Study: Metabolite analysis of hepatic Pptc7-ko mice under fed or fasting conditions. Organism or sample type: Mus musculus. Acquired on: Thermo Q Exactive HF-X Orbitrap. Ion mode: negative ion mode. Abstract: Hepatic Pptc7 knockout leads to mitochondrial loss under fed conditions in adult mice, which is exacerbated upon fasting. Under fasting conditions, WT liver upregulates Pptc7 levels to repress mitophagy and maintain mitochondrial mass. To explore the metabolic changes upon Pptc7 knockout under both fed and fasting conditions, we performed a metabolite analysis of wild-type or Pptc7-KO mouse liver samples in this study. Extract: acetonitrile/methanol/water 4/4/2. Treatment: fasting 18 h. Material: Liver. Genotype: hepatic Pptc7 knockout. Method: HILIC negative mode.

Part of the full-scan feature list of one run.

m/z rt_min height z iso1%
254.9676 11.99 3.2e7 1 6
450.9217 12.00 3.1e7 - -
548.8988 12.00 1.0e7 - -
452.9195 12.00 8.9e6 - -
142.9743 12.00 6.4e6 1 4
336.9708 12.03 1.6e7 1 9
434.9475 12.03 1.1e7 1 13
238.9935 12.10 1.5e7 1 7
418.9738 12.10 6.3e6 1 11
143.9903 12.15 8.4e6 - -
320.9967 12.16 1.8e7 1 9
402.9996 12.16 1.1e7 1 10
143.0200 12.16 6.4e6 1 6
124.0006 12.18 7.1e6 - -
141.0160 12.19 7.4e8 1 4
223.0194 12.19 7.3e7 1 7
305.0229 12.19 4.5e7 - -
387.0259 12.19 2.2e7 1 11
469.0286 12.19 7.2e6 1 13
127.0002 12.19 7.1e6 1 4
141.1229 12.22 7.6e6 - -
253.0860 12.48 9.9e6 1 7
140.0109 12.87 5.6e7 - -
78.9579 12.87 1.3e7 - -
217.9886 12.87 7.5e6 - -
295.9661 12.88 5.9e6 - -
222.0143 12.88 5.4e6 - -
242.0795 14.27 1.2e7 1 8
168.0423 14.27 9.2e6 1 5
391.9080 14.91 1.0e7 - -
154.9466 15.23 1.8e7 - -
235.9531 15.39 2.0e7 - -
430.8351 15.99 1.2e7 - -
293.8908 16.01 7.2e6 - -
372.8648 16.01 6.7e6 - -
172.9571 16.17 1.5e8 - -
232.9243 16.17 9.6e7 - -
370.8685 16.17 3.7e7 1 25
292.8913 16.17 3.6e7 - -
313.9307 16.17 2.3e7 - -
233.9237 16.17 1.5e7 - -
208.9340 16.17 1.1e7 - -
174.9538 16.17 1.1e7 - -
508.8124 16.17 8.1e6 - -
312.8984 16.17 7.2e6 - -
286.9117 16.17 5.6e6 - -
173.9566 16.24 1.6e7 1 14
234.9211 16.91 1.0e7 - -
310.9018 17.18 5.2e7 - -
232.9785 17.18 2.8e7 - -
311.9013 17.18 1.1e7 - -
131.0816 17.29 2.4e7 1 5
145.0973 17.30 2.7e7 1 6
156.9975 17.63 6.6e6 - -
156.0004 17.94 9.3e6 - -
155.0008 17.95 1.7e8 - -
292.9456 18.07 1.5e7 - -
94.9795 18.91 2.7e7 - -
134.0462 20.82 6.3e6 1 5
208.9343 22.11 5.3e6 - -
310.9023 22.15 2.1e8 - -
292.8918 22.15 1.8e8 - -
172.9574 22.15 6.0e7 - -
233.9241 22.15 4.9e7 1 12
293.8913 22.15 3.5e7 - -
294.8883 22.15 2.5e7 - -
154.9467 22.15 1.2e7 - -
293.9454 22.15 8.6e6 1 11
572.8061 22.15 6.1e6 - -
294.9424 22.15 5.8e6 - -
274.8801 22.15 5.7e6 - -
232.9247 22.16 3.2e8 - -
370.8690 22.16 6.9e7 1 25
292.9460 22.16 5.3e7 - -
311.9018 22.16 4.1e7 - -
234.9216 22.16 3.3e7 - -
312.8988 22.16 3.0e7 - -
430.8358 22.16 1.3e7 1 32
352.8581 22.16 7.7e6 1 24
173.9569 22.16 6.3e6 - -
494.8285 22.17 6.3e6 1 30
512.8390 22.17 5.5e6 1 32
434.8616 22.17 1.7e7 1 26
112.9847 22.21 7.5e6 - -
256.2363 22.26 5.3e6 - -
283.2645 22.26 1.9e7 - -
275.9305 22.26 5.2e6 - -
82.9532 22.29 1.0e7 - -
124.0065 22.29 5.3e6 - -
255.2330 22.31 3.0e7 - -
314.9281 22.82 1.1e7 - -
374.8947 22.82 7.7e6 1 21
143.9907 22.92 7.9e6 - -
146.9652 22.97 6.9e7 - -
